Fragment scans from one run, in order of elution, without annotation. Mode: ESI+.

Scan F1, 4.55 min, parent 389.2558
[389.2513, 1.000]
[387.2346, 0.249]
[354.2513, 0.083]
[353.2495, 0.077]
[157.1014, 0.048]

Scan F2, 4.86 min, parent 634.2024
[554.2472, 0.086]
[552.2335, 0.034]
[540.2288, 0.039]
[538.2347, 0.094]
[537.2374, 0.230]
[536.2368, 1.000]
[535.2287, 0.052]
[534.2220, 0.173]
[520.2670, 0.069]
[502.2623, 0.038]
[484.2435, 0.039]

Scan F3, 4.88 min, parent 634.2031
[554.2450, 0.101]
[552.2314, 0.038]
[538.2372, 0.108]
[537.2383, 0.262]
[536.2349, 1.000]
[535.2218, 0.036]
[534.2205, 0.086]
[520.2662, 0.061]
[518.2257, 0.040]
[502.2584, 0.031]
[484.2545, 0.034]

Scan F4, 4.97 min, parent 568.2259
[547.2086, 0.049]
[546.2158, 0.191]
[545.2097, 0.504]
[531.1943, 0.030]
[529.1982, 0.077]
[528.2033, 0.323]
[527.1988, 1.000]
[527.1393, 0.069]
[511.1991, 0.035]
[510.1950, 0.047]
[509.1890, 0.181]
[491.1758, 0.131]
[487.3051, 0.038]
[469.2957, 0.043]
[466.2624, 0.031]
[465.2497, 0.168]
[448.2502, 0.131]
[447.2418, 0.377]
[430.2341, 0.118]
[429.2310, 0.374]
[412.2242, 0.151]
[411.2204, 0.502]
[411.1616, 0.045]
[394.2157, 0.031]
[393.2091, 0.120]
[355.2642, 0.068]

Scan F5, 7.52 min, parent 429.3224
[429.3218, 1.000]
[389.8571, 0.059]
[311.2977, 0.059]

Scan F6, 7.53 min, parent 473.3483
[473.3461, 1.000]
[457.2073, 0.049]
[204.9812, 0.108]
[186.9703, 0.106]
[168.9592, 0.096]

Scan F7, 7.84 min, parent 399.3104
[399.3103, 1.000]
[379.3139, 0.034]
[337.2072, 0.054]
[311.2936, 0.079]
[175.0165, 0.042]

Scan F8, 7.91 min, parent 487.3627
[487.3640, 1.000]
[485.1132, 0.116]

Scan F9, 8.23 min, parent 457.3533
[457.3545, 1.000]
[165.0954, 0.039]

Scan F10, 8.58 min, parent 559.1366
[559.1360, 1.000]
[358.0768, 0.074]
[357.0711, 0.227]
[356.0699, 0.092]
[301.2196, 0.057]
[301.0638, 0.078]
[299.0645, 0.072]
[288.0157, 0.055]
[285.0134, 0.113]
[227.0555, 0.057]
[225.0520, 0.091]
[224.0687, 0.066]
[223.0664, 0.216]
[91.0578, 0.055]

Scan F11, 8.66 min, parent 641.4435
[641.4420, 1.000]
[233.1792, 0.051]
[175.1328, 0.040]
[133.0860, 0.040]
[117.0930, 0.055]

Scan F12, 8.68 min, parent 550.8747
[530.3475, 0.758]
[203.1284, 0.325]
[87.0448, 1.000]

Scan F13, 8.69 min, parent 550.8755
[530.8495, 0.250]
[530.3522, 0.195]
[87.0458, 1.000]

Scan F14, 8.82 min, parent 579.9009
[559.3738, 0.241]
[87.0438, 1.000]

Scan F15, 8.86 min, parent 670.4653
[670.4643, 1.000]
[622.0300, 0.062]
[291.2157, 0.045]
[117.0927, 0.080]

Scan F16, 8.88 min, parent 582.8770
[582.8748, 1.000]
[559.8740, 0.134]
[559.3707, 0.089]
[87.0455, 0.206]

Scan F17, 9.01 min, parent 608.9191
[588.3910, 0.161]
[203.1313, 0.232]
[117.0923, 0.125]
[87.0446, 1.000]

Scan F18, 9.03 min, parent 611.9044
[611.9005, 1.000]
[588.9011, 0.068]
[588.3962, 0.075]
[203.1334, 0.046]
[88.0532, 0.051]
[87.0452, 0.276]

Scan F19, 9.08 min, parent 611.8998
[611.8976, 1.000]
[588.8944, 0.130]
[588.3978, 0.140]
[362.8372, 0.055]
[284.8182, 0.061]
[255.1602, 0.057]
[87.0463, 0.255]

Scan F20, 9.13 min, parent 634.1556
[634.1572, 1.000]
[631.4130, 0.090]
[372.1147, 0.053]
[361.0255, 0.059]
[358.0756, 0.165]
[357.0727, 0.213]
[356.0714, 0.105]
[355.0771, 0.056]
[301.0635, 0.068]
[299.0692, 0.060]
[287.0110, 0.065]
[226.9503, 0.058]
[226.0495, 0.086]
[225.0597, 0.059]

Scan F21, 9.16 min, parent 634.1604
[634.1603, 1.000]
[632.4188, 0.111]
[631.4066, 0.139]
[361.0312, 0.133]
[358.0713, 0.244]
[357.0732, 0.266]
[356.0778, 0.213]
[301.0627, 0.199]
[226.9558, 0.156]
[225.0651, 0.091]
[224.0703, 0.190]
[223.0670, 0.119]

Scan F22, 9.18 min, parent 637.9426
[636.1524, 0.258]
[635.1519, 0.721]
[617.9089, 0.271]
[617.4230, 0.331]
[226.9535, 0.486]
[203.1313, 0.390]
[117.0917, 0.209]
[87.0461, 1.000]

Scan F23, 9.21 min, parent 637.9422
[636.1722, 0.181]
[635.1563, 0.350]
[617.9272, 0.159]
[617.4210, 0.197]
[341.1967, 0.183]
[233.1794, 0.119]
[226.9555, 0.410]
[203.1308, 0.264]
[175.1358, 0.107]
[158.9654, 0.206]
[117.0928, 0.181]
[87.0452, 1.000]

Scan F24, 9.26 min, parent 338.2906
[338.2898, 1.000]
[267.1995, 0.081]
[266.1956, 0.048]
[135.1015, 0.028]
[134.0989, 0.258]

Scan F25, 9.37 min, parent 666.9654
[646.4413, 0.083]
[622.0374, 0.106]
[233.1754, 0.163]
[203.1324, 0.132]
[117.0904, 0.091]
[87.0456, 1.000]

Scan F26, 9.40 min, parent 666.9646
[646.9436, 0.091]
[646.4422, 0.120]
[622.0486, 0.062]
[417.2561, 0.062]
[341.2056, 0.086]
[319.2172, 0.073]
[261.1773, 0.096]
[233.1805, 0.059]
[203.1322, 0.361]
[200.1261, 0.113]
[158.9709, 0.075]
[117.0928, 0.089]
[87.0459, 1.000]

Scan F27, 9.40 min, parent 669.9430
[669.9418, 1.000]
[649.4180, 0.022]
[647.4377, 0.023]
[646.9352, 0.026]
[646.4376, 0.058]
[591.3819, 0.029]
[399.2435, 0.035]
[341.2014, 0.032]
[226.9564, 0.023]
[203.1314, 0.046]
[200.1292, 0.027]
[145.0902, 0.033]
[115.0793, 0.020]
[88.0499, 0.052]
[87.0456, 0.215]

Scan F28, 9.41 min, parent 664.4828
[622.0366, 0.109]
[417.2375, 0.078]
[359.2107, 0.099]
[261.1756, 0.076]
[229.1513, 0.082]
[203.1303, 0.188]
[175.1330, 0.102]
[145.0888, 0.086]
[117.0948, 0.108]
[87.0453, 1.000]

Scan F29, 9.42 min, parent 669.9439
[669.9437, 1.000]
[647.4525, 0.018]
[646.9446, 0.059]
[646.4385, 0.120]
[646.3898, 0.024]
[533.3334, 0.020]
[417.2488, 0.034]
[261.1747, 0.024]
[226.9563, 0.019]
[203.1289, 0.037]
[145.0894, 0.034]
[117.0936, 0.026]
[88.0491, 0.040]
[87.0456, 0.283]
[81.0336, 0.027]

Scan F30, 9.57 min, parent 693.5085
[691.4741, 0.186]
[417.2514, 0.066]
[261.1784, 0.119]
[258.1679, 0.062]
[226.9561, 0.091]
[216.9284, 0.062]
[203.1329, 0.170]
[200.1255, 0.071]
[175.1378, 0.099]
[145.0898, 0.093]
[117.0935, 0.135]
[87.0459, 1.000]

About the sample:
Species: Mus musculus
Instrument: maXis
Study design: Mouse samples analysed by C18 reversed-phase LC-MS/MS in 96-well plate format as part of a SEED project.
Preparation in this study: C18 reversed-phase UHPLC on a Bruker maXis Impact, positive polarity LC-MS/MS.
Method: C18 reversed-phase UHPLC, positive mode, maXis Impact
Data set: SEED - select analysis files
MassIVE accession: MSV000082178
